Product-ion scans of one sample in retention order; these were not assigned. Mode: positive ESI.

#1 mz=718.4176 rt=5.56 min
peaks <- data.frame(mass_to_charge = c(278.194, 487.262, 252.177, 187.146, 488.267, 295.214, 130.066, 358.205, 504.282, 177.133, 363.134, 509.351, 351.135, 368.158, 306.185, 159.092, 171.094, 253.182, 266.190, 131.070, 144.081, 135.119),
  height = c(999, 744, 626, 585, 453, 424, 388, 376, 350, 296, 293, 284, 245, 245, 218, 213, 212, 206, 203, 196, 193, 186))

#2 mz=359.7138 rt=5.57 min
peaks <- data.frame(mass_to_charge = c(159.094, 187.147, 132.081, 130.065, 351.135, 144.082, 170.059, 162.055, 337.205, 143.076, 160.095, 136.077, 95.087, 319.191, 81.073, 86.101, 167.075, 119.049, 321.211, 339.225, 131.069, 156.085),
  height = c(999, 456, 371, 306, 271, 267, 228, 163, 142, 138, 136, 129, 128, 104, 96, 92, 91, 87, 87, 85, 84, 83))

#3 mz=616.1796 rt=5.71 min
peaks <- data.frame(mass_to_charge = c(616.179, 557.167, 558.165, 408.303, 252.177, 272.180, 266.192, 339.228, 487.260, 614.184, 267.192, 613.342, 144.080, 278.195, 141.102, 123.119, 268.206, 555.170, 184.114, 352.147, 559.198, 559.160),
  height = c(999, 433, 182, 162, 154, 131, 123, 101, 101, 89, 78, 76, 75, 62, 61, 57, 53, 46, 46, 43, 43, 42))

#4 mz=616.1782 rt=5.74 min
peaks <- data.frame(mass_to_charge = c(616.177, 557.167, 558.173, 614.181, 613.334, 339.218, 498.152, 443.993, 338.207, 135.117, 556.177, 355.220, 86.100, 337.204, 555.174, 335.159, 233.099, 317.176, 331.219, 339.158, 448.326, 319.200),
  height = c(999, 366, 203, 83, 77, 66, 43, 43, 41, 39, 39, 35, 34, 34, 34, 33, 32, 32, 31, 31, 31, 31))

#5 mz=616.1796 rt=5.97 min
peaks <- data.frame(mass_to_charge = c(616.174, 557.165, 200.238, 339.219, 613.359, 558.161, 437.207, 357.227, 333.161, 601.147, 357.087, 337.210, 294.832, 528.286, 321.073, 614.185, 302.101, 321.213, 524.218, 199.098, 319.957, 251.027),
  height = c(999, 399, 313, 220, 159, 152, 141, 120, 104, 92, 90, 89, 87, 87, 82, 82, 80, 80, 80, 78, 77, 76))

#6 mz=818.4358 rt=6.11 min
peaks <- data.frame(mass_to_charge = c(278.190, 252.176, 487.260, 363.142, 266.190, 504.288, 144.082, 295.218, 297.144, 130.066, 488.265, 609.371, 159.092, 315.157, 158.102, 358.200, 279.197, 505.287, 610.375, 359.208, 351.133, 368.163),
  height = c(999, 832, 794, 579, 526, 525, 508, 462, 408, 404, 372, 368, 360, 354, 324, 305, 245, 234, 230, 196, 179, 178))

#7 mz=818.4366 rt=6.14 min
peaks <- data.frame(mass_to_charge = c(487.262, 278.192, 266.190, 295.218, 252.176, 130.066, 504.284, 144.081, 609.372, 363.134, 351.138, 297.147, 610.364, 488.261, 170.100, 368.157, 505.290, 358.201, 279.195, 306.187, 408.303, 168.085),
  height = c(999, 867, 720, 719, 713, 548, 449, 392, 374, 347, 325, 320, 253, 223, 202, 199, 198, 190, 189, 181, 178, 169))

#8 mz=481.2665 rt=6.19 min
peaks <- data.frame(mass_to_charge = c(481.263, 195.003, 479.226, 253.177, 193.130, 176.996, 196.980, 319.199, 199.067, 239.042, 390.663, 153.133, 194.012, 326.113, 182.996, 269.143, 286.138, 345.209, 231.082, 240.159, 249.213, 120.087),
  height = c(999, 199, 156, 142, 139, 118, 112, 102, 100, 100, 96, 94, 94, 94, 93, 93, 93, 93, 91, 91, 91, 90))

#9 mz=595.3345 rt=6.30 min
peaks <- data.frame(mass_to_charge = c(335.157, 353.164, 317.142, 336.158, 595.336, 539.273, 354.170, 353.222, 337.149, 317.186, 540.262, 133.103, 161.030, 119.091, 293.823, 492.060, 265.024, 555.251, 319.195, 149.062, 318.145, 323.159),
  height = c(999, 740, 296, 265, 204, 149, 107, 89, 78, 68, 58, 53, 53, 48, 48, 48, 46, 46, 44, 44, 44, 44))

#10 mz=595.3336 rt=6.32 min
peaks <- data.frame(mass_to_charge = c(335.155, 317.146, 353.167, 336.155, 539.265, 337.208, 595.330, 355.167, 382.192, 279.088, 354.164, 357.240, 127.960, 318.142, 335.662, 277.119, 133.071, 261.073, 353.227, 262.802, 296.949, 328.127),
  height = c(999, 719, 709, 205, 205, 202, 186, 142, 132, 127, 117, 107, 93, 85, 83, 82, 81, 80, 80, 78, 78, 77))

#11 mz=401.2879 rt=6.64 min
peaks <- data.frame(mass_to_charge = c(401.289, 296.296, 339.219, 283.267, 321.210, 341.216, 95.080, 283.338, 343.163, 279.025, 323.224, 146.098, 194.117, 199.157, 279.095, 340.227, 357.234, 130.088, 184.073, 249.100, 286.172, 257.152),
  height = c(999, 243, 101, 96, 91, 59, 58, 56, 56, 54, 54, 52, 51, 51, 51, 50, 50, 49, 49, 49, 49, 48))

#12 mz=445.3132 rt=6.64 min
peaks <- data.frame(mass_to_charge = c(445.314, 359.248, 341.245, 118.870, 253.195, 303.104, 403.137, 155.164, 275.042, 274.063, 290.916, 344.183, 133.110, 309.159, 332.284, 193.052, 134.974, 163.029, 249.100, 294.068, 317.172, 387.197),
  height = c(999, 119, 97, 91, 91, 88, 84, 82, 80, 75, 74, 74, 73, 70, 70, 69, 66, 66, 66, 66, 65, 65))

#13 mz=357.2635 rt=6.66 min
peaks <- data.frame(mass_to_charge = c(357.264, 337.205, 210.130, 165.063, 284.906, 117.000, 266.920, 229.026, 335.218, 338.220, 355.207, 210.057, 78.974, 93.072, 140.058, 217.031, 319.166, 338.176, 350.261, 167.977, 218.013, 163.072),
  height = c(999, 198, 168, 149, 116, 109, 106, 104, 101, 95, 95, 94, 92, 91, 91, 88, 87, 87, 87, 85, 85, 83))

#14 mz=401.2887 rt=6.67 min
peaks <- data.frame(mass_to_charge = c(401.289, 296.294, 283.266, 339.222, 133.062, 284.264, 321.211, 153.000, 93.070, 299.195, 167.076, 107.084, 128.110, 117.963, 205.996, 324.145, 109.097, 313.945, 266.012, 84.984, 223.064, 274.913),
  height = c(999, 490, 185, 136, 134, 115, 87, 84, 81, 76, 75, 74, 74, 73, 73, 73, 69, 68, 66, 64, 64, 64))

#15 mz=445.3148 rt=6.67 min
peaks <- data.frame(mass_to_charge = c(445.315, 311.285, 121.068, 119.058, 413.172, 152.087, 390.474, 136.069, 180.092, 285.175, 234.860, 263.922, 338.933, 253.125, 337.139, 359.248, 237.076, 140.074, 342.237, 186.226, 237.048, 337.196),
  height = c(999, 114, 108, 106, 96, 95, 93, 92, 92, 89, 88, 88, 88, 87, 87, 87, 85, 84, 84, 83, 83, 83))

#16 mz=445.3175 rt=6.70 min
peaks <- data.frame(mass_to_charge = c(445.314, 341.258, 101.955, 151.149, 177.162, 343.218, 107.043, 241.087, 349.187, 135.053, 172.967, 327.203, 155.107, 261.255, 238.094, 293.123, 307.087, 331.219, 351.129, 120.045, 365.125, 156.072),
  height = c(999, 117, 114, 111, 105, 103, 102, 102, 100, 98, 96, 96, 95, 93, 92, 90, 90, 89, 89, 87, 87, 86))

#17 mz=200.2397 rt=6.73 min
peaks <- data.frame(mass_to_charge = c(200.239, 116.145, 114.131, 117.148, 96.937, 115.132, 130.974),
  height = c(999, 226, 32, 21, 17, 11, 9))

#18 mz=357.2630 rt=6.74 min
peaks <- data.frame(mass_to_charge = c(357.259, 165.109, 337.241, 121.101, 149.169, 181.991, 96.047, 95.082, 285.033, 311.197, 152.988, 179.030, 114.046, 332.693, 162.139, 207.063, 182.125, 137.030, 185.067, 211.147, 318.108, 355.237),
  height = c(999, 207, 179, 155, 139, 139, 137, 135, 135, 131, 129, 127, 126, 126, 124, 124, 122, 120, 120, 120, 120, 120))

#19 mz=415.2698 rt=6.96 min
peaks <- data.frame(mass_to_charge = c(415.273, 91.056, 313.214, 125.060, 241.086, 121.095, 197.140, 230.953, 186.118, 316.922, 337.220, 283.154, 139.088, 117.065, 180.026, 156.984, 251.059, 283.998, 241.035, 378.181, 119.089, 135.080),
  height = c(999, 199, 148, 116, 107, 103, 100, 100, 96, 96, 96, 94, 93, 91, 91, 90, 90, 90, 89, 89, 87, 87))

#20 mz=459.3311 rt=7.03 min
peaks <- data.frame(mass_to_charge = c(459.331, 322.201, 339.224, 211.162, 380.844, 256.066, 135.830, 283.137, 133.103, 134.123, 135.079, 163.092, 241.085, 311.211, 341.220, 154.995, 214.989, 319.222, 158.990, 172.951, 109.031, 136.935),
  height = c(999, 43, 39, 38, 36, 34, 32, 32, 31, 31, 30, 30, 30, 30, 30, 29, 29, 29, 28, 28, 28, 28))

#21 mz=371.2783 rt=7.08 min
peaks <- data.frame(mass_to_charge = c(371.278, 324.326, 247.056, 119.082, 369.385, 325.327, 252.731, 278.849, 133.109, 91.058, 339.695, 208.077, 284.155, 148.132, 95.108, 291.076, 121.100, 151.093, 168.077, 83.087, 110.103, 183.103),
  height = c(999, 185, 103, 88, 87, 72, 71, 63, 62, 62, 62, 61, 60, 59, 57, 57, 56, 56, 56, 55, 55, 55))

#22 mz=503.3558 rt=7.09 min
peaks <- data.frame(mass_to_charge = c(503.358, 270.318, 384.102, 161.032, 179.994, 135.122, 187.062, 242.293, 228.927, 424.211, 95.088, 195.018, 440.157, 259.052, 301.891, 443.215, 379.229, 133.096, 313.277, 230.044, 301.101, 315.296),
  height = c(999, 281, 87, 63, 62, 59, 59, 59, 58, 58, 57, 56, 56, 54, 54, 53, 52, 51, 50, 48, 48, 48))

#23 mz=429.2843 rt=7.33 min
peaks <- data.frame(mass_to_charge = c(429.285, 324.327, 325.332, 324.368, 383.263, 386.166, 111.121, 300.033, 373.181, 139.067, 240.194, 133.933, 320.890, 326.325, 107.054, 325.188, 179.869, 383.199, 388.102, 188.979, 360.254, 407.002),
  height = c(999, 227, 118, 50, 43, 43, 41, 40, 39, 38, 36, 36, 36, 36, 35, 35, 35, 35, 34, 34, 34, 34))

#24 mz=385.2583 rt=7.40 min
peaks <- data.frame(mass_to_charge = c(385.259, 339.229, 383.220, 261.978, 301.043, 109.105, 270.135, 125.098, 102.056, 133.092, 93.070, 110.067, 146.927, 239.098, 235.100, 321.143, 146.018, 186.137, 119.056, 373.045, 175.118, 163.029),
  height = c(999, 82, 80, 67, 65, 56, 55, 55, 54, 54, 51, 50, 50, 49, 48, 48, 47, 47, 46, 46, 45, 45))

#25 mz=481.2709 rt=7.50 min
peaks <- data.frame(mass_to_charge = c(481.266, 347.696, 200.239, 287.287, 214.000, 414.823, 312.967, 150.088, 112.084, 243.095, 184.943, 158.187, 367.130, 106.073, 198.227, 378.088, 446.788, 147.115, 186.015, 432.234, 357.080, 479.358),
  height = c(999, 134, 126, 125, 115, 115, 113, 110, 109, 109, 105, 104, 99, 97, 97, 97, 97, 96, 96, 96, 94, 94))

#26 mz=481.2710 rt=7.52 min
peaks <- data.frame(mass_to_charge = c(481.269, 321.278, 343.222, 327.300, 443.169, 134.094, 133.092, 238.036, 293.230, 179.142, 242.163, 251.048, 124.082, 367.194, 221.121, 278.123, 390.027, 421.250, 149.060, 341.225, 392.248, 233.901),
  height = c(999, 118, 106, 105, 103, 97, 95, 95, 93, 82, 81, 79, 76, 76, 74, 74, 74, 74, 73, 73, 73, 72))

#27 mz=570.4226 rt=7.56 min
peaks <- data.frame(mass_to_charge = c(511.104, 570.424, 218.058, 117.091, 239.082, 350.232, 246.170, 329.846, 155.174, 288.943, 89.062, 167.084, 241.041, 99.046, 117.067, 323.166, 419.940, 528.515, 528.972, 189.088, 266.174, 327.058),
  height = c(999, 874, 832, 812, 770, 728, 697, 677, 666, 666, 656, 656, 656, 645, 645, 645, 645, 645, 635, 625, 625, 625))

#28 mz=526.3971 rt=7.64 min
peaks <- data.frame(mass_to_charge = c(327.194, 526.394, 337.201, 177.114, 301.129, 189.063, 55.975, 99.119, 312.992, 353.199, 180.095, 205.112, 376.262, 394.346, 195.076, 328.974, 477.508, 133.085, 151.045, 449.258, 355.210, 192.057),
  height = c(999, 828, 801, 756, 747, 693, 675, 666, 666, 657, 639, 639, 630, 621, 612, 603, 603, 585, 585, 576, 567, 558))

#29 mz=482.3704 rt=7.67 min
peaks <- data.frame(mass_to_charge = c(105.070, 133.085, 85.103, 140.989, 264.131, 165.050, 193.122, 313.280, 293.224, 163.114, 89.061, 117.091, 283.995, 299.035, 227.069, 243.239, 250.049, 437.351, 113.133, 134.087, 292.945, 201.242),
  height = c(999, 965, 953, 907, 793, 781, 770, 770, 758, 747, 735, 735, 735, 735, 712, 712, 701, 701, 689, 689, 689, 678))

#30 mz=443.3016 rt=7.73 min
peaks <- data.frame(mass_to_charge = c(443.301, 191.108, 162.094, 428.023, 213.102, 258.943, 233.898, 143.091, 196.136, 203.104, 428.171, 240.064, 152.983, 385.180, 149.135, 296.969, 320.990, 135.085, 301.073, 257.174, 283.101, 326.027),
  height = c(999, 105, 39, 35, 34, 34, 32, 31, 29, 29, 28, 28, 27, 27, 26, 26, 26, 26, 26, 25, 25, 25))

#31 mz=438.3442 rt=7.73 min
peaks <- data.frame(mass_to_charge = c(200.240, 191.109, 89.059, 239.152, 177.115, 201.241, 270.313, 195.119, 87.045, 153.079, 271.325, 287.267, 165.129, 192.981, 229.084, 351.170, 409.826, 273.255, 97.111, 357.175, 184.992, 282.192),
  height = c(999, 988, 890, 753, 721, 601, 579, 530, 420, 420, 404, 399, 393, 393, 388, 388, 382, 377, 371, 371, 360, 360))

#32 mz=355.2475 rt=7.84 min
peaks <- data.frame(mass_to_charge = c(355.248, 119.089, 315.102, 136.940, 215.006, 296.301, 307.188, 131.009, 130.016, 116.981, 219.204, 314.231, 139.069, 191.075, 202.993, 99.062, 199.185, 210.083, 254.044, 266.022, 169.060, 230.135),
  height = c(999, 149, 149, 147, 135, 135, 135, 133, 128, 126, 126, 126, 124, 120, 120, 118, 118, 116, 116, 116, 114, 114))

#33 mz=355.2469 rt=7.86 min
peaks <- data.frame(mass_to_charge = c(355.247, 165.057, 147.115, 119.097, 303.184, 193.072, 141.064, 161.143, 265.066, 217.008, 163.885, 245.032, 116.050, 312.271, 337.296, 164.879, 313.206, 147.084, 197.031, 132.110, 171.988, 218.877),
  height = c(999, 200, 122, 119, 119, 116, 114, 112, 112, 111, 107, 107, 106, 106, 102, 101, 101, 99, 99, 96, 96, 91))

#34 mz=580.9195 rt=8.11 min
peaks <- data.frame(mass_to_charge = c(505.339, 175.131, 331.219, 233.179, 506.338, 525.288, 313.205, 270.309, 213.120, 553.934, 290.168, 561.353, 117.092, 157.104, 371.243, 429.285, 174.007, 186.125, 304.956, 336.093, 447.300, 211.095),
  height = c(999, 843, 775, 639, 612, 571, 557, 537, 523, 517, 489, 489, 482, 482, 482, 482, 462, 455, 435, 428, 428, 421))

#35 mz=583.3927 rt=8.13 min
peaks <- data.frame(mass_to_charge = c(583.391, 505.349, 211.102, 539.188, 389.255, 177.115, 293.213, 563.383, 157.136, 121.073, 89.062, 130.067, 447.295, 99.084, 561.346, 246.254, 200.244, 107.053, 331.204, 117.095, 165.094, 314.206),
  height = c(999, 307, 273, 242, 240, 238, 219, 198, 188, 181, 175, 156, 152, 148, 148, 146, 142, 140, 140, 138, 138, 138))

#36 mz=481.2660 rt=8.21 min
peaks <- data.frame(mass_to_charge = c(481.264, 200.245, 133.091, 262.912, 242.282, 461.421, 233.914, 95.087, 454.820, 479.355, 228.909, 381.330, 161.144, 199.037, 336.009, 449.187, 150.042, 315.808, 365.297, 156.000, 231.086, 371.791),
  height = c(999, 203, 196, 157, 154, 152, 143, 134, 134, 124, 123, 123, 121, 121, 121, 121, 117, 117, 117, 115, 113, 113))

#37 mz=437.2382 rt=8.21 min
peaks <- data.frame(mass_to_charge = c(200.239, 437.239, 270.320, 201.243, 294.990, 263.141, 111.049, 137.921, 143.005, 163.997, 225.049, 315.183, 271.097, 304.928, 213.050, 199.090, 207.135, 218.190, 273.091, 138.049, 178.046, 353.196),
  height = c(999, 807, 317, 247, 118, 108, 102, 100, 97, 97, 97, 97, 95, 94, 93, 91, 91, 91, 91, 90, 90, 88))

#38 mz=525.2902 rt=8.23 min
peaks <- data.frame(mass_to_charge = c(525.289, 523.311, 481.709, 223.100, 165.121, 89.060, 115.086, 105.948, 169.037, 254.888, 243.237, 444.216, 130.164, 354.048, 439.842, 487.213, 509.438, 93.093, 447.246, 176.985, 494.143, 108.057),
  height = c(999, 270, 162, 143, 131, 129, 124, 122, 122, 120, 117, 115, 113, 113, 113, 113, 113, 112, 112, 110, 110, 108))

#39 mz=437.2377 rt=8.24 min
peaks <- data.frame(mass_to_charge = c(200.241, 437.237, 270.319, 201.245, 271.328, 60.961, 183.898, 193.805, 204.881, 310.973, 175.139, 149.140, 180.061, 199.020, 234.078, 213.050, 352.990, 419.215, 116.979, 187.980, 413.294, 105.033),
  height = c(999, 979, 310, 262, 133, 85, 82, 80, 79, 79, 77, 75, 72, 72, 72, 71, 70, 69, 68, 67, 67, 66))

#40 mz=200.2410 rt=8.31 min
peaks <- data.frame(mass_to_charge = c(200.240, 116.145, 114.131, 117.149),
  height = c(999, 288, 30, 24))

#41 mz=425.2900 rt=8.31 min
peaks <- data.frame(mass_to_charge = c(425.291, 324.325, 201.239, 251.081, 273.245, 116.144, 155.006, 402.699, 125.096, 203.121, 215.896, 339.198, 110.098, 213.128, 277.239, 185.013, 95.087, 173.015, 181.952, 224.066, 267.161, 157.012),
  height = c(999, 167, 82, 77, 77, 73, 69, 68, 67, 67, 64, 63, 61, 60, 60, 59, 58, 58, 58, 58, 58, 57))

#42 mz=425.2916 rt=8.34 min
peaks <- data.frame(mass_to_charge = c(425.292, 324.330, 149.068, 283.225, 184.997, 325.337, 209.103, 274.127, 285.078, 172.996, 157.018, 191.006, 259.219, 334.979, 170.969, 193.056, 210.888, 257.041, 283.108, 367.298, 410.181, 169.002),
  height = c(999, 194, 55, 55, 52, 51, 51, 51, 50, 49, 48, 48, 48, 48, 48, 48, 48, 48, 47, 47, 47, 46))

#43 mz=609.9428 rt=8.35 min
peaks <- data.frame(mass_to_charge = c(389.255, 117.095, 447.293, 505.346, 118.093, 175.140, 291.216, 390.258, 313.207, 609.936, 104.070, 229.036, 262.079, 390.951, 66.086, 255.153, 86.040, 285.244, 444.854, 100.086, 273.186, 133.090),
  height = c(999, 721, 706, 671, 596, 530, 515, 490, 484, 389, 383, 373, 368, 348, 343, 343, 338, 338, 338, 333, 333, 328))

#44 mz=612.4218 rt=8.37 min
peaks <- data.frame(mass_to_charge = c(612.417, 389.256, 117.096, 447.293, 505.337, 344.863, 155.013, 332.216, 270.321, 269.839, 270.891, 449.312, 239.092, 189.017, 335.991, 505.382, 610.370, 95.085, 275.062, 554.323, 255.155, 438.200),
  height = c(999, 169, 166, 156, 127, 84, 80, 80, 79, 77, 75, 74, 73, 72, 72, 72, 72, 70, 69, 69, 67, 67))

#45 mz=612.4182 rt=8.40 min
peaks <- data.frame(mass_to_charge = c(612.415, 331.204, 270.312, 447.305, 168.039, 563.393, 187.011, 228.087, 155.021, 327.836, 331.807, 383.079, 471.175, 355.130, 280.865, 342.247, 542.671, 277.067, 439.304, 241.079, 327.134, 393.120),
  height = c(999, 157, 144, 136, 133, 130, 124, 124, 122, 120, 111, 111, 111, 109, 108, 105, 105, 103, 103, 101, 101, 101))

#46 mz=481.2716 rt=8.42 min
peaks <- data.frame(mass_to_charge = c(236.128, 181.124, 85.102, 301.146, 372.731, 353.028, 89.062, 462.439, 317.141, 186.091, 423.381, 243.281, 354.197, 231.745, 155.058, 173.973, 210.069, 180.032, 182.913, 190.126, 167.079, 380.962),
  height = c(999, 799, 649, 649, 649, 641, 591, 574, 566, 558, 558, 541, 541, 533, 516, 508, 508, 491, 491, 491, 483, 483))

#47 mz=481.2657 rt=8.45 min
peaks <- data.frame(mass_to_charge = c(481.262, 242.285, 479.313, 371.801, 123.087, 119.015, 106.069, 181.127, 89.060, 451.236, 351.837, 177.118, 107.051, 338.224, 479.345, 342.151, 221.136, 224.900, 233.060, 249.044, 254.144, 323.180),
  height = c(999, 163, 159, 148, 122, 120, 119, 117, 115, 112, 108, 106, 105, 105, 105, 102, 100, 100, 99, 97, 97, 97))

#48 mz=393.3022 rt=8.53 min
peaks <- data.frame(mass_to_charge = c(155.072, 174.987, 81.072, 177.006, 313.167, 116.973, 391.215, 156.075, 149.028, 200.243, 191.001, 125.025, 269.101, 207.109, 229.273, 110.107, 199.025, 173.112, 156.984, 110.071, 198.997, 137.058),
  height = c(999, 345, 232, 216, 195, 181, 170, 169, 160, 149, 137, 114, 113, 106, 105, 102, 102, 99, 98, 96, 96, 93))

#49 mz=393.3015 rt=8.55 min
peaks <- data.frame(mass_to_charge = c(155.072, 185.012, 158.996, 125.027, 156.980, 149.023, 323.162, 189.011, 115.968, 213.040, 156.071, 177.088, 109.099, 154.069, 170.994, 81.067, 154.991, 138.059, 239.242, 185.048, 246.182, 377.273),
  height = c(999, 273, 272, 269, 169, 162, 156, 150, 142, 139, 138, 128, 121, 121, 119, 113, 102, 100, 98, 97, 97, 96))

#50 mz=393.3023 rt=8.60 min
peaks <- data.frame(mass_to_charge = c(155.073, 174.993, 170.995, 189.007, 158.999, 313.171, 173.011, 143.000, 140.002, 181.054, 116.974, 203.020, 349.196, 184.986, 195.065, 199.030, 391.214, 157.020, 115.964, 149.023, 200.238, 156.982),
  height = c(999, 948, 887, 845, 523, 441, 408, 393, 386, 386, 365, 347, 325, 312, 303, 299, 298, 292, 277, 239, 230, 224))

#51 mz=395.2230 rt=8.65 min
peaks <- data.frame(mass_to_charge = c(174.992, 189.006, 158.997, 170.998, 173.010, 116.984, 199.030, 199.002, 156.979, 126.971, 98.975, 184.987, 313.170, 187.010, 143.000, 185.016, 141.023, 186.989, 187.029, 333.172, 181.052, 176.986),
  height = c(999, 977, 754, 713, 539, 529, 498, 454, 446, 422, 419, 395, 393, 391, 389, 387, 379, 379, 353, 350, 334, 326))

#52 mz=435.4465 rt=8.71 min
peaks <- data.frame(mass_to_charge = c(200.240, 270.315, 201.241, 313.167, 116.146, 185.014, 184.987),
  height = c(999, 193, 132, 74, 62, 60, 44))

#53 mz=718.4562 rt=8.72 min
peaks <- data.frame(mass_to_charge = c(718.451, 658.435, 546.307, 716.434, 434.166, 547.316, 659.430, 608.331, 352.185, 195.004, 598.416, 587.272, 589.403, 373.114, 487.296, 486.284, 606.329, 660.445, 123.111, 130.166, 600.467, 133.084),
  height = c(999, 326, 250, 118, 116, 94, 87, 84, 81, 80, 73, 68, 68, 67, 66, 65, 64, 64, 61, 60, 60, 59))

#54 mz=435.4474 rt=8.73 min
peaks <- data.frame(mass_to_charge = c(200.239, 270.320, 201.243, 313.167, 170.997, 202.248),
  height = c(999, 185, 169, 55, 43, 42))

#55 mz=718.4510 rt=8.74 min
peaks <- data.frame(mass_to_charge = c(718.451, 658.438, 659.431, 546.310, 334.169, 434.190, 289.157, 200.235, 171.080, 547.308, 284.833, 486.281, 569.884, 268.889, 256.967, 200.090, 598.410, 716.445, 180.072, 242.163, 282.196, 288.163),
  height = c(999, 406, 298, 243, 154, 111, 100, 96, 94, 94, 91, 91, 89, 84, 82, 81, 79, 79, 77, 76, 76, 76))

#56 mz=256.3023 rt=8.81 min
peaks <- data.frame(mass_to_charge = c(256.303, 144.177, 200.236, 145.179, 192.882, 186.219, 81.072, 128.147, 166.033, 192.104, 198.221, 120.082, 214.048, 116.986, 213.044, 134.071, 187.232, 215.141, 79.056, 199.107, 161.864, 230.868),
  height = c(999, 437, 68, 61, 60, 59, 53, 51, 51, 51, 51, 49, 49, 47, 45, 45, 43, 40, 39, 39, 38, 38))

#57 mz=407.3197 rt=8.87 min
peaks <- data.frame(mass_to_charge = c(155.073, 242.286, 173.010, 130.162, 200.240, 157.017, 109.072, 197.051, 125.020, 405.269, 405.184, 154.188, 141.996, 209.013, 368.213, 391.194, 153.054, 81.012, 175.150, 183.030, 119.083, 246.043),
  height = c(999, 305, 276, 270, 218, 214, 206, 187, 183, 183, 171, 169, 165, 155, 155, 155, 152, 148, 148, 148, 146, 144))

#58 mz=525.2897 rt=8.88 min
peaks <- data.frame(mass_to_charge = c(525.291, 200.234, 441.808, 523.282, 109.110, 116.108, 121.032, 244.172, 408.773, 230.006, 272.980, 271.306, 363.173, 224.808, 235.043, 67.005, 314.186, 236.126, 246.148, 141.077, 185.032, 243.235),
  height = c(999, 182, 153, 109, 103, 95, 91, 90, 86, 84, 84, 82, 82, 81, 81, 79, 79, 77, 77, 75, 75, 75))

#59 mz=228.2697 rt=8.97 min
peaks <- data.frame(mass_to_charge = c(228.269, 116.144, 181.070, 131.046, 148.089, 104.050, 142.168, 117.071, 132.082, 150.071, 120.088, 96.093, 107.061, 153.093, 173.077, 141.076, 107.047, 128.150, 145.957, 154.071, 156.145, 77.039),
  height = c(999, 482, 212, 188, 188, 155, 153, 146, 139, 137, 133, 128, 128, 126, 124, 121, 119, 119, 119, 119, 119, 117))

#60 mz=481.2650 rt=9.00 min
peaks <- data.frame(mass_to_charge = c(481.264, 479.269, 117.097, 125.108, 193.016, 226.937, 296.951, 106.066, 321.976, 343.253, 256.938, 224.071, 249.112, 305.959, 174.127, 228.154, 433.836, 287.040, 324.979, 237.924, 281.744, 365.158),
  height = c(999, 265, 109, 107, 107, 107, 107, 105, 105, 105, 98, 95, 95, 95, 94, 92, 92, 89, 89, 86, 86, 86))

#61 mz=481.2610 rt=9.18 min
peaks <- data.frame(mass_to_charge = c(481.261, 130.161, 242.284, 243.289, 200.236, 315.140, 163.000, 435.195, 272.144, 152.160, 214.086, 270.318, 171.030, 251.887, 258.917, 155.109, 213.049, 256.912, 409.805, 477.207, 412.784, 124.088),
  height = c(999, 191, 135, 121, 97, 97, 87, 86, 85, 82, 82, 82, 79, 77, 77, 76, 76, 76, 75, 75, 74, 71))

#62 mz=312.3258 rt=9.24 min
peaks <- data.frame(mass_to_charge = c(312.328, 310.312, 268.300, 114.086, 269.299, 102.095, 256.260, 270.312, 149.062, 128.144, 83.091, 234.764, 130.163, 298.882, 124.101, 229.134, 130.120, 184.204, 268.246, 135.082, 180.134, 121.101),
  height = c(999, 244, 215, 89, 89, 80, 78, 73, 70, 68, 67, 67, 66, 66, 66, 65, 62, 61, 60, 59, 56, 55))

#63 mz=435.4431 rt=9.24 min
peaks <- data.frame(mass_to_charge = c(200.238, 270.316, 201.241),
  height = c(999, 137, 129))

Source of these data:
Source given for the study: environmental samples
Acquired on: maXis
Preparation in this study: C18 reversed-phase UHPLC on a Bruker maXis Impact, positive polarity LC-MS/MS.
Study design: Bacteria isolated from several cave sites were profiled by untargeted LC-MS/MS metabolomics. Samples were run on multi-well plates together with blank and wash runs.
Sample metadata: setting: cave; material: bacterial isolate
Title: Cave Bacteria Metabolic Profiling
Repository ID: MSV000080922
